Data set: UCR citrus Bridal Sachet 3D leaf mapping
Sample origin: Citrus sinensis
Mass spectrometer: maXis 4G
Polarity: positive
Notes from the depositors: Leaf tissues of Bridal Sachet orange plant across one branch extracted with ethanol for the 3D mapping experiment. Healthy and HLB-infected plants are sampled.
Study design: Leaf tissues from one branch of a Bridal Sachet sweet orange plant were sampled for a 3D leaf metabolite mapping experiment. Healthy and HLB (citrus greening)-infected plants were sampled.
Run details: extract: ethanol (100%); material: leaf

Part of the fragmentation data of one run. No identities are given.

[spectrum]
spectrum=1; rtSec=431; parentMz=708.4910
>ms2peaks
89.0565 (11)
103.0478 (11)
133.0872 (9)
175.1081 (13)
177.1154 (10)
194.1296 (11)
204.0920 (13)
209.1159 (13)
221.1448 (13)
227.1149 (15)
233.1923 (40)
234.1993 (13)
255.9246 (11)
268.9835 (12)
277.2201 (24)
281.2508 (8)
334.2498 (14)
349.2337 (14)
375.2142 (15)
375.8885 (9)
377.2182 (9)
397.2466 (11)
397.9590 (11)
420.2027 (9)
431.1984 (13)
434.9974 (11)
451.8816 (9)
573.9327 (9)
586.2294 (9)
616.4183 (9)
626.9189 (15)
648.0341 (15)
663.7534 (19)
691.4611 (20)
692.4650 (20)
708.4892 (100)

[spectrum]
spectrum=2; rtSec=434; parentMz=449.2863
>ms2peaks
171.0177 (41)
210.9376 (73)
229.9395 (65)
237.0812 (97)
254.9430 (46)
254.9977 (54)
285.1234 (46)
288.1649 (51)
293.1404 (100)
311.1250 (46)
312.8532 (41)
333.9260 (46)
345.1980 (65)
347.1712 (43)
354.9355 (59)
361.2153 (46)
373.1109 (32)
387.8303 (32)
411.0937 (62)
428.6708 (59)
430.1651 (41)
444.1671 (57)
447.2493 (35)

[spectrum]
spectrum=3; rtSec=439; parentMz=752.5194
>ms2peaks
89.0528 (30)
91.0554 (15)
119.0883 (10)
128.9520 (17)
137.1320 (13)
145.0036 (11)
165.0923 (12)
166.0891 (14)
177.1126 (19)
209.1044 (11)
233.1895 (15)
265.1674 (13)
275.2487 (17)
277.2193 (31)
279.1492 (20)
291.1050 (15)
349.1819 (20)
383.1370 (12)
400.8397 (14)
400.9236 (17)
429.0717 (10)
436.2291 (13)
473.1394 (12)
500.2082 (12)
515.2599 (18)
516.8776 (13)
526.8027 (11)
548.8474 (15)
591.3342 (17)
592.8408 (11)
673.3530 (10)
679.3212 (12)
703.2454 (11)
734.9965 (12)
749.5680 (12)
752.5253 (100)

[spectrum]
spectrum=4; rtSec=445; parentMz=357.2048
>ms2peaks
89.0550 (7)
90.9710 (8)
91.0509 (7)
141.1273 (17)
173.0169 (14)
199.1311 (9)
227.1226 (16)
265.2563 (8)
283.0136 (7)
295.0600 (10)
310.8871 (5)
314.9147 (6)
339.2373 (8)
357.2058 (100)

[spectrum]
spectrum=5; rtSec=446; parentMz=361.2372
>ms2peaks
188.8237 (11)
191.0060 (7)
221.1360 (8)
224.9361 (7)
225.0808 (7)
230.9123 (8)
252.9960 (16)
288.1277 (6)
294.1446 (7)
305.1658 (9)
325.9030 (7)
359.2151 (9)
361.2395 (100)

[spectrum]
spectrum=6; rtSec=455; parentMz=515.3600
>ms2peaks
87.0422 (10)
89.0558 (71)
113.1271 (9)
119.0805 (7)
121.0440 (8)
121.0626 (18)
133.0832 (86)
146.0955 (5)
147.0772 (10)
165.0894 (13)
167.1064 (5)
177.1122 (42)
191.1077 (9)
209.1178 (9)
211.1310 (9)
221.1385 (33)
233.1904 (31)
234.1828 (9)
246.1465 (6)
253.1399 (13)
259.2065 (6)
271.1482 (6)
277.1750 (6)
277.2175 (52)
278.2215 (13)
291.0965 (7)
297.1696 (6)
303.2314 (6)
315.1862 (13)
321.2473 (24)
356.1857 (5)
359.2042 (6)
403.2368 (63)
404.2389 (30)
508.8395 (6)
515.3630 (100)

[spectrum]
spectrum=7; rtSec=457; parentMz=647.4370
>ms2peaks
89.0561 (31)
93.0623 (5)
113.1307 (9)
119.0814 (6)
121.0611 (7)
131.0703 (5)
131.0878 (5)
133.0848 (27)
147.0757 (5)
150.0634 (8)
165.0876 (11)
175.0999 (8)
177.1138 (38)
178.1137 (10)
191.1100 (20)
221.1389 (22)
231.1794 (6)
233.1882 (42)
234.1908 (20)
245.1403 (5)
253.1419 (6)
259.2173 (7)
265.1699 (8)
277.2167 (75)
278.2099 (13)
303.2344 (11)
315.1859 (8)
321.2435 (24)
461.8645 (5)
476.5380 (5)
535.3142 (20)
598.3235 (5)
603.4176 (14)
610.8802 (5)
645.4708 (5)
647.4419 (100)

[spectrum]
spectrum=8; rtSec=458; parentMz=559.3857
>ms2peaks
87.0413 (5)
89.0549 (40)
109.0623 (5)
111.0672 (5)
121.0585 (8)
131.0913 (5)
133.0839 (61)
142.1177 (4)
165.0852 (14)
175.0930 (4)
177.1106 (29)
178.1128 (7)
179.0511 (5)
179.1165 (4)
209.1203 (15)
233.1926 (30)
234.1924 (20)
235.1351 (8)
253.1403 (10)
259.2296 (5)
265.1679 (9)
276.1084 (6)
277.0923 (5)
277.2153 (28)
278.2193 (8)
303.2403 (9)
309.1862 (8)
321.2495 (12)
322.0540 (4)
361.2495 (8)
365.4037 (5)
403.2178 (10)
447.2633 (51)
448.2800 (9)
552.8781 (5)
559.3891 (100)

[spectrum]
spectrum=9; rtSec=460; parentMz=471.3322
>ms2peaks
89.0375 (10)
89.0563 (46)
113.1283 (20)
121.0619 (43)
133.0833 (36)
134.0853 (27)
165.0916 (49)
167.0268 (10)
177.1086 (25)
203.0281 (12)
208.1409 (10)
209.1124 (14)
214.8530 (13)
227.1336 (23)
229.0717 (12)
233.1909 (46)
234.1915 (10)
239.1145 (10)
254.1473 (11)
277.2152 (35)
278.2209 (14)
296.6880 (16)
309.9746 (12)
321.2611 (11)
337.2438 (15)
359.1604 (19)
359.2097 (100)
360.2115 (30)
360.2577 (12)
361.2039 (16)
419.2208 (11)
423.2017 (11)
445.2817 (13)
464.8132 (24)
469.2281 (12)
471.3384 (59)

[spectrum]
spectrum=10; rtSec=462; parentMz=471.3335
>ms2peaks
84.0381 (16)
89.0508 (32)
93.0675 (10)
98.0572 (10)
107.0692 (10)
112.9860 (10)
133.0531 (10)
133.0802 (35)
150.0652 (10)
165.0874 (24)
177.1088 (44)
192.1038 (9)
209.1158 (35)
211.1297 (10)
221.1507 (15)
233.1868 (22)
234.1918 (10)
253.1383 (21)
259.2043 (10)
277.2205 (37)
297.1614 (10)
298.1733 (14)
301.0715 (9)
321.2486 (17)
323.2603 (16)
339.1723 (12)
359.2017 (26)
360.2120 (26)
383.1467 (13)
424.7211 (9)
434.1873 (13)
439.6611 (11)
464.8266 (10)
466.3548 (10)
469.7903 (12)
471.3357 (100)

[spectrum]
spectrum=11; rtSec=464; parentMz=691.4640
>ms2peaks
89.0642 (7)
91.0519 (11)
107.0810 (9)
121.0614 (13)
131.0672 (21)
133.0820 (35)
134.0926 (19)
150.0732 (13)
173.0812 (8)
177.1123 (55)
193.0954 (8)
193.1215 (7)
209.1112 (8)
221.1390 (12)
227.1581 (9)
233.1871 (31)
259.1909 (8)
275.2050 (9)
277.2162 (33)
278.2175 (9)
283.1803 (14)
283.2154 (8)
295.1329 (9)
299.1887 (9)
303.2337 (13)
321.2457 (19)
365.2631 (27)
395.2312 (11)
479.8747 (8)
499.1276 (9)
528.0905 (8)
579.3303 (21)
586.2637 (10)
642.3387 (8)
689.4570 (9)
691.4689 (100)

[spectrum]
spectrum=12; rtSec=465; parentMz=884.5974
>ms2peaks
89.0573 (15)
133.0876 (5)
147.0780 (12)
149.0935 (7)
175.1079 (4)
177.1133 (4)
233.1933 (13)
234.1921 (5)
255.8845 (4)
261.1049 (5)
271.1715 (4)
275.2388 (7)
277.2156 (11)
289.1063 (4)
303.2354 (9)
311.9148 (4)
313.2812 (6)
330.1180 (5)
363.2400 (4)
366.2795 (4)
391.1786 (6)
502.0793 (5)
535.2894 (4)
548.8409 (6)
558.4155 (5)
573.3110 (5)
595.1993 (4)
603.9380 (6)
765.0198 (4)
772.5377 (5)
794.0385 (6)
850.7030 (5)
867.5335 (6)
869.5782 (4)
875.1110 (6)
884.5975 (100)

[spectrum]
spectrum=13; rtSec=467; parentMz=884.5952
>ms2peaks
89.0550 (19)
121.0625 (10)
133.0841 (9)
151.0629 (5)
165.0848 (6)
171.1250 (6)
193.1305 (7)
233.1918 (5)
236.9832 (5)
259.1531 (5)
277.2198 (26)
313.2791 (5)
330.0250 (4)
335.9154 (4)
416.8484 (5)
484.4855 (6)
503.0671 (4)
518.8375 (5)
541.9301 (6)
544.9536 (4)
568.2863 (5)
627.1335 (5)
705.4126 (7)
736.9896 (4)
746.7551 (4)
773.8422 (4)
789.2952 (4)
806.6127 (6)
813.8896 (7)
824.1729 (4)
843.9725 (4)
867.5750 (10)
868.5682 (12)
881.5421 (5)
882.5237 (6)
884.6049 (100)

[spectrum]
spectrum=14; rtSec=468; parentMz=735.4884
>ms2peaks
87.0481 (13)
88.0461 (13)
89.0395 (16)
89.0542 (20)
131.0697 (27)
133.0829 (89)
134.0759 (13)
147.0611 (14)
150.0683 (34)
175.0959 (24)
177.0887 (15)
177.1344 (21)
193.1200 (15)
195.1230 (15)
211.1343 (22)
219.1251 (15)
233.1909 (33)
241.0625 (15)
277.2159 (91)
321.2475 (27)
322.8100 (14)
331.2127 (13)
397.2416 (18)
425.2102 (13)
443.8008 (14)
496.7071 (21)
521.6842 (13)
529.0319 (16)
561.2798 (13)
581.2342 (14)
623.3835 (20)
644.0212 (14)
674.1623 (13)
689.3545 (13)
732.4538 (18)
735.4981 (100)

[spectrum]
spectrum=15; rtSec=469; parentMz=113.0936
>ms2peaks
93.0145 (10)
95.0829 (28)
96.8820 (13)
98.0136 (5)
99.0167 (9)
113.0936 (100)

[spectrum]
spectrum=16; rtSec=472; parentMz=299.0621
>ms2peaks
131.0274 (5)
149.0092 (5)
157.0834 (4)
217.0719 (3)
219.0144 (5)
225.0473 (7)
226.0473 (4)
229.0182 (4)
237.9644 (4)
248.9911 (5)
252.9297 (4)
265.0201 (7)
265.2410 (5)
266.9944 (12)
267.9864 (4)
279.2385 (5)
281.0553 (18)
283.0304 (15)
285.0078 (7)
286.9523 (4)
297.0542 (5)
299.0599 (100)

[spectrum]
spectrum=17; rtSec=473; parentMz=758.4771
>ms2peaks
133.0793 (2)
139.0813 (2)
155.0671 (3)
171.0645 (6)
185.0757 (2)
199.0949 (3)
202.0858 (2)
216.0937 (2)
234.2048 (2)
234.8889 (2)
236.2001 (2)
250.9377 (2)
287.1469 (2)
323.2874 (2)
345.2312 (2)
347.1680 (2)
353.1604 (2)
365.2090 (2)
371.1104 (2)
375.2020 (3)
391.1909 (3)
394.1912 (2)
412.8437 (2)
435.2527 (2)
453.2121 (2)
464.8767 (2)
487.9815 (2)
581.2917 (2)
630.3696 (2)
633.8098 (2)
665.0385 (2)
686.4048 (2)
726.3868 (2)
737.5007 (4)
754.5208 (8)
758.4766 (100)

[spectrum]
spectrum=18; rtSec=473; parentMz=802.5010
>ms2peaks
89.0437 (3)
101.0927 (3)
128.9453 (4)
189.1108 (3)
214.1175 (3)
232.0988 (3)
233.1921 (7)
241.1090 (6)
259.0319 (3)
287.1509 (5)
315.1836 (3)
347.1679 (5)
375.2079 (5)
419.2228 (6)
424.8970 (3)
463.2528 (5)
474.1958 (3)
476.7749 (3)
505.3620 (5)
535.9776 (3)
552.3054 (4)
561.6509 (5)
565.2403 (3)
567.3077 (3)
599.0963 (3)
669.4076 (4)
736.0078 (3)
743.4148 (5)
781.4860 (4)
781.5375 (3)
797.5222 (5)
798.5541 (23)
799.3933 (4)
799.5168 (3)
799.5926 (4)
802.5034 (100)

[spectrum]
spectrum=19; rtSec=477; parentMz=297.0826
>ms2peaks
100.0436 (14)
162.9294 (9)
176.0581 (12)
191.0089 (18)
225.0408 (26)
227.0222 (21)
238.9789 (11)
248.9826 (16)
250.9419 (7)
253.1981 (13)
267.0045 (58)
268.9908 (12)
269.0172 (12)
281.0497 (51)
283.0321 (100)
295.2235 (10)
297.0796 (23)

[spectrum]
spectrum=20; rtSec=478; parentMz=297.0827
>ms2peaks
128.9834 (23)
130.9985 (24)
207.0527 (13)
210.9946 (20)
212.9991 (15)
223.0413 (30)
225.0430 (53)
227.0196 (49)
228.9239 (37)
248.0757 (21)
248.9911 (23)
265.0290 (21)
266.1685 (15)
266.9062 (45)
266.9302 (26)
266.9964 (84)
268.9420 (19)
272.9782 (32)
274.1033 (24)
281.0488 (60)
282.0566 (21)
282.9827 (27)
283.0292 (100)
284.0182 (21)
285.0088 (34)
285.0361 (48)

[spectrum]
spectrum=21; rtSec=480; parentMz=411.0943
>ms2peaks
119.0804 (6)
143.8773 (5)
213.9909 (4)
224.0650 (3)
225.0585 (10)
227.1327 (4)
271.1645 (5)
302.0625 (6)
316.9504 (4)
327.0802 (6)
333.2997 (4)
374.0807 (3)
389.1473 (4)
389.1964 (2)
409.2318 (34)
411.0980 (100)

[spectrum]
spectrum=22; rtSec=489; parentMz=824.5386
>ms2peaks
89.0543 (10)
122.0678 (15)
134.9962 (9)
145.0987 (10)
165.0924 (10)
205.1108 (19)
221.1398 (13)
233.1883 (17)
246.0932 (11)
271.1837 (9)
277.1900 (16)
277.2068 (16)
287.1613 (9)
309.1936 (12)
323.1951 (9)
342.2108 (16)
365.2831 (15)
391.2860 (14)
397.2267 (13)
399.2438 (15)
449.1707 (13)
472.8438 (11)
571.1476 (9)
626.3920 (12)
629.4525 (10)
631.1370 (10)
635.7284 (13)
716.9176 (12)
733.3359 (17)
758.4725 (9)
771.7373 (12)
782.7735 (10)
807.4260 (11)
807.5172 (10)
820.4619 (10)
824.5443 (100)

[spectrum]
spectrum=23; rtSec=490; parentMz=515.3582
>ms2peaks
89.0552 (24)
121.0616 (40)
129.0722 (15)
133.0853 (56)
147.0806 (14)
159.0610 (10)
177.1074 (25)
191.1035 (13)
211.1330 (21)
229.8735 (9)
233.1856 (39)
234.1875 (10)
254.1557 (11)
261.2025 (11)
265.1728 (14)
271.1554 (16)
277.2144 (30)
278.2318 (10)
279.0954 (24)
279.1575 (14)
301.1589 (9)
303.2268 (10)
321.2445 (14)
356.8993 (9)
363.0772 (12)
365.6967 (11)
370.9083 (16)
399.2930 (11)
403.2312 (29)
404.2441 (27)
422.2482 (11)
426.0933 (13)
442.9363 (10)
463.1421 (14)
469.7127 (11)
515.3630 (100)

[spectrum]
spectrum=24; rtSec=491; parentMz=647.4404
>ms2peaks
89.0553 (36)
119.0501 (13)
121.0617 (23)
133.0838 (42)
147.0795 (22)
150.0658 (12)
167.1013 (12)
175.0935 (24)
177.1099 (57)
207.1407 (10)
223.1526 (10)
233.1933 (61)
234.2103 (11)
265.1628 (11)
266.1679 (13)
277.2216 (38)
278.2207 (16)
281.1187 (11)
285.1015 (14)
295.0773 (11)
297.1801 (15)
299.1877 (10)
309.1984 (20)
313.2831 (12)
321.2405 (14)
447.2551 (11)
453.0683 (10)
473.2654 (11)
481.2516 (11)
494.8882 (11)
516.3539 (14)
535.3142 (11)
603.4098 (10)
608.6466 (12)
645.4105 (11)
647.4459 (100)

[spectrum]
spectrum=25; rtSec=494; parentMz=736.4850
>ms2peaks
87.0400 (10)
89.0571 (24)
133.0817 (20)
135.0221 (5)
150.1952 (8)
157.1261 (6)
159.1159 (5)
161.0969 (5)
165.0906 (7)
177.1173 (5)
209.1181 (5)
216.0607 (6)
227.1282 (6)
233.1871 (22)
259.1866 (6)
277.2226 (14)
278.2271 (5)
293.1664 (6)
298.1688 (5)
299.1852 (6)
321.2465 (19)
365.2782 (5)
397.2343 (5)
405.1317 (5)
436.1803 (7)
473.2668 (5)
508.4132 (7)
561.1757 (5)
582.3437 (5)
621.6864 (5)
623.3657 (10)
647.4712 (5)
651.9916 (7)
669.4266 (12)
692.4815 (6)
736.4948 (100)

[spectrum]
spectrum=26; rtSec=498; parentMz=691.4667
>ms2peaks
87.0376 (16)
90.0571 (13)
122.0649 (14)
128.0612 (16)
133.0840 (74)
134.0854 (19)
135.1128 (14)
148.0575 (15)
148.0836 (14)
149.0928 (26)
177.1033 (38)
209.1147 (40)
213.0415 (16)
227.0847 (15)
233.1859 (37)
235.1321 (13)
259.9248 (15)
277.2223 (14)
317.0120 (15)
321.2375 (12)
323.1967 (15)
330.9656 (14)
332.8246 (12)
342.1726 (13)
351.1792 (26)
359.2187 (24)
404.1809 (20)
419.9995 (13)
498.8529 (20)
515.0004 (15)
533.4122 (15)
594.8256 (15)
688.4086 (20)
689.3457 (23)
689.4164 (13)
691.4679 (100)

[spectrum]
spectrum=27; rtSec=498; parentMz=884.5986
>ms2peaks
122.0664 (8)
133.0827 (13)
135.0724 (8)
150.0674 (6)
177.1116 (12)
179.1251 (7)
193.1252 (6)
253.1673 (7)
259.0922 (6)
263.1496 (7)
267.1728 (6)
275.2324 (5)
277.2187 (21)
278.2189 (6)
319.2279 (7)
321.2520 (6)
350.2378 (5)
353.2012 (6)
355.1920 (7)
396.8486 (6)
453.7550 (7)
456.1593 (5)
466.9799 (6)
485.3866 (5)
586.6454 (6)
645.2837 (6)
747.6647 (5)
749.6030 (8)
817.4338 (11)
820.2462 (6)
840.3933 (7)
848.0682 (8)
861.4763 (6)
867.5522 (12)
881.3011 (7)
884.6028 (100)

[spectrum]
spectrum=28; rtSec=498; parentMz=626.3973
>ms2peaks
81.0665 (2)
127.0331 (2)
142.0833 (2)
166.0901 (2)
171.0590 (2)
179.1231 (2)
183.0997 (2)
199.0919 (3)
202.0805 (2)
216.0953 (2)
259.1146 (3)
263.0974 (2)
276.1523 (2)
287.1309 (2)
317.1371 (2)
360.1513 (2)
375.2002 (3)
391.1939 (3)
454.9904 (2)
484.7885 (2)
499.4284 (2)
514.2765 (2)
566.1840 (2)
567.8026 (2)
570.5255 (2)
606.7394 (3)
622.8587 (2)
623.4406 (3)
623.9243 (2)
624.4610 (2)
626.3993 (100)

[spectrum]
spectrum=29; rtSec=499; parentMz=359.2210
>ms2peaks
81.0582 (3)
90.9729 (5)
122.0658 (3)
133.0846 (2)
162.0990 (5)
185.9210 (3)
191.0133 (3)
199.1473 (4)
236.9419 (3)
279.1432 (4)
279.9389 (3)
288.1232 (4)
303.0305 (3)
304.0654 (3)
316.1385 (3)
332.9450 (2)
355.2308 (3)
359.2221 (100)

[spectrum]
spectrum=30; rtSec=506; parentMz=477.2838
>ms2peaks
89.0539 (5)
133.0809 (4)
135.0722 (7)
164.9179 (4)
165.0896 (4)
167.0935 (3)
196.0767 (4)
217.9205 (3)
221.1445 (7)
232.0964 (3)
233.1858 (4)
243.1270 (3)
276.0070 (5)
309.8969 (4)
315.8312 (4)
326.2085 (3)
341.9022 (4)
341.9380 (3)
344.8705 (5)
375.1942 (3)
407.1926 (3)
409.1720 (3)
411.2319 (8)
411.7286 (4)
412.8835 (4)
432.2479 (4)
438.7342 (4)
444.2263 (3)
445.3239 (4)
448.1522 (3)
453.3957 (5)
465.6971 (6)
474.3446 (51)
475.2961 (4)
475.3509 (18)
477.2834 (100)

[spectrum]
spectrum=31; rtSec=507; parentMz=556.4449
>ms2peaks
87.0398 (10)
89.0547 (23)
121.0611 (8)
133.0809 (29)
136.9482 (8)
149.0936 (8)
169.1925 (7)
177.1098 (8)
189.0903 (9)
195.1198 (8)
222.1345 (9)
233.1868 (32)
235.1152 (8)
251.0800 (8)
260.1693 (7)
263.1943 (11)
277.2185 (24)
284.8909 (8)
301.2700 (14)
306.8099 (10)
309.1944 (11)
321.2513 (19)
371.2311 (26)
411.2266 (9)
447.2607 (13)
465.4035 (10)
476.0711 (8)
489.0442 (7)
500.9902 (9)
501.6909 (8)
539.4191 (63)
540.4202 (36)
553.3140 (14)
553.3495 (14)
554.3246 (20)
556.4484 (100)

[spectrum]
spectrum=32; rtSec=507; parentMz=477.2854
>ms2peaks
81.0710 (5)
121.0620 (7)
124.1222 (5)
131.0661 (5)
133.0828 (7)
155.0552 (6)
161.0982 (4)
187.1057 (4)
188.1067 (7)
199.1152 (9)
210.1137 (6)
254.1358 (9)
262.0542 (7)
262.1237 (6)
278.9828 (6)
321.2531 (6)
326.2217 (5)
348.1919 (4)
348.8556 (4)
363.1968 (7)
370.7363 (7)
390.1217 (5)
393.7531 (7)
411.2289 (4)
412.2336 (8)
429.1908 (5)
430.3353 (5)
440.1916 (4)
459.2613 (4)
467.2903 (5)
474.3514 (100)
475.2427 (5)
475.3053 (5)
475.3533 (39)
475.7784 (11)
477.2812 (96)

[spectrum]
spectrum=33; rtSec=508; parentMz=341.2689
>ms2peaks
149.0146 (5)
157.0168 (5)
161.0680 (6)
183.1000 (4)
272.9490 (3)
275.9099 (3)
279.0021 (6)
300.9191 (4)
317.9403 (4)
325.3046 (4)
341.2660 (100)

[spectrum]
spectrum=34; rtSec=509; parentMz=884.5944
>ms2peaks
87.0396 (10)
89.0544 (15)
131.0697 (10)
133.0828 (49)
165.0875 (8)
177.1127 (19)
191.0993 (8)
198.9698 (9)
207.1426 (15)
227.1256 (9)
233.1949 (14)
269.1768 (8)
294.9545 (8)
328.9158 (9)
371.1289 (9)
389.2334 (8)
403.2402 (10)
467.1828 (8)
524.6847 (8)
559.3741 (10)
669.3259 (10)
699.7466 (8)
705.5128 (9)
749.8588 (8)
756.1918 (8)
781.5381 (7)
783.4293 (8)
823.7095 (8)
833.8630 (7)
840.9451 (8)
867.5557 (27)
868.6425 (8)
869.5812 (9)
875.1641 (8)
880.8508 (8)
884.5875 (100)

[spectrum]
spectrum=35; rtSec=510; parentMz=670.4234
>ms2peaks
89.0589 (3)
110.0016 (3)
121.0598 (4)
124.0459 (2)
133.0845 (2)
135.0894 (3)
198.0419 (2)
199.0935 (5)
202.0770 (2)
215.0841 (2)
226.0311 (2)
243.1233 (5)
263.1359 (2)
277.2192 (2)
303.1513 (2)
331.1620 (3)
333.1561 (2)
391.1865 (2)
435.2211 (4)
435.2910 (2)
437.8951 (2)
438.9086 (2)
449.1710 (2)
456.0945 (3)
479.2576 (2)
499.3258 (2)
534.8398 (2)
544.0975 (2)
544.5500 (3)
554.8112 (2)
566.2185 (2)
580.3221 (2)
590.6525 (2)
597.3327 (4)
668.3491 (2)
670.4247 (100)

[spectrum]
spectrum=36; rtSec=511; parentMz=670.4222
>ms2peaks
87.9698 (2)
155.0675 (6)
161.8938 (2)
171.0619 (4)
183.0981 (2)
188.0704 (2)
191.1360 (2)
215.0819 (3)
232.0892 (2)
242.8123 (3)
243.1179 (2)
271.1376 (2)
277.2191 (3)
279.1572 (3)
287.1342 (2)
289.1505 (2)
317.2117 (2)
331.1775 (4)
348.1801 (2)
360.8730 (2)
391.1909 (2)
419.2307 (3)
443.9034 (2)
502.2718 (2)
532.2802 (4)
566.1951 (2)
575.2260 (3)
606.8095 (2)
612.7561 (2)
613.3546 (2)
650.4468 (2)
665.1359 (2)
666.4542 (2)
667.4896 (4)
668.2976 (3)
670.4246 (100)

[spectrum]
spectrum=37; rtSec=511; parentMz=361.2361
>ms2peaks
97.0566 (6)
115.0324 (4)
115.0702 (5)
127.0458 (5)
183.0286 (4)
183.1515 (5)
226.9548 (4)
238.9575 (5)
249.1081 (4)
251.0868 (5)
267.1983 (6)
276.8665 (5)
281.1055 (4)
288.1696 (5)
292.1000 (4)
302.1492 (6)
309.9262 (4)
317.2021 (8)
344.8977 (6)
350.1749 (3)
359.2309 (16)
361.2393 (100)

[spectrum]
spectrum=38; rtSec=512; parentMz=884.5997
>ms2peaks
88.0435 (4)
133.0817 (8)
150.1018 (3)
197.0802 (5)
207.1302 (3)
233.1869 (10)
249.1110 (3)
265.1698 (7)
277.2180 (6)
282.8607 (4)
284.1524 (3)
301.1129 (3)
309.1852 (3)
318.9589 (5)
331.1806 (3)
432.7749 (4)
444.2388 (3)
460.8196 (3)
485.3208 (3)
491.0390 (3)
498.8606 (4)
499.1632 (3)
522.3848 (3)
548.1071 (5)
605.3213 (4)
629.4401 (4)
682.9603 (3)
693.7473 (3)
772.9343 (3)
790.5693 (3)
825.1119 (4)
867.5194 (4)
867.5751 (9)
868.5971 (7)
881.5261 (3)
884.5955 (100)

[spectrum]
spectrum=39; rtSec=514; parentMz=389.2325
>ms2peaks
93.0685 (5)
123.0726 (4)
133.0795 (6)
139.0492 (5)
145.0454 (3)
186.0346 (6)
189.0943 (5)
196.0821 (5)
219.8227 (4)
226.1009 (4)
231.0182 (5)
251.0833 (5)
261.9180 (4)
270.1194 (6)
285.0977 (4)
288.1751 (4)
314.9586 (4)
321.1685 (7)
331.0864 (3)
338.9061 (5)
371.2256 (10)
372.8829 (5)
387.2231 (36)
387.7219 (3)
389.2307 (100)

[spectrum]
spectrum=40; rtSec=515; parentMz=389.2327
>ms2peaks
133.0799 (6)
145.0170 (7)
172.0336 (8)
225.0659 (11)
243.1166 (9)
249.0982 (12)
259.1269 (8)
298.0460 (7)
308.8578 (12)
312.8544 (8)
316.0494 (5)
331.0719 (8)
341.0415 (8)
369.2891 (6)
371.2151 (6)
371.2634 (8)
372.2302 (11)
387.2301 (30)
387.7153 (31)
389.2313 (100)
